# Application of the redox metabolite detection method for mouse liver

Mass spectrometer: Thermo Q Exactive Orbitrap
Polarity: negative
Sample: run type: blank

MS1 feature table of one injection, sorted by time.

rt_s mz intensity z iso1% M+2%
1207 364.991 4.7e4 - - -
1207 514.284 4.3e4 - - -
1207 221.182 2.6e4 - - -
1207 257.981 2.3e4 - - -
1207 624.971 1.8e4 - - -
1207 225.150 1.7e4 - - -
1207 166.051 1.7e4 - - -
1207 140.981 1.6e4 - - -
1208 506.832 7.8e4 - - -
1208 347.886 7.7e4 - - -
1208 306.922 5.7e4 - - -
1208 417.856 3.5e4 - - -
1208 326.188 2.9e4 - - -
1208 310.935 2.7e4 - - -
1208 199.134 2.6e4 - - -
1208 139.076 2.4e4 - - -
1208 213.143 2.2e4 - - -
1208 352.865 2.0e4 - - -
1208 109.029 1.6e4 - - -
1208 242.221 1.6e4 - - -
1209 522.806 2.5e4 - - -
1210 96.977 4.3e4 - - -
1210 364.874 4.3e4 - - -
1210 361.865 2.1e4 - - -
1210 376.907 1.9e4 - - -
1210 356.885 1.9e4 - - -
1210 134.046 1.9e4 - - -
1210 167.071 1.9e4 - - -
1210 149.061 1.8e4 - - -
1210 350.893 1.6e4 - - -
1211 612.799 4.5e4 - - -
1211 546.824 3.6e4 - - -
1211 240.950 2.8e4 - - -
1211 93.018 2.0e4 - - -
1211 182.989 1.9e4 - - -
1211 540.806 1.8e4 - - -
1213 163.113 1.9e4 - - -
1213 422.858 1.9e4 - - -
1213 119.050 1.9e4 - - -
1213 438.865 1.8e4 - - -
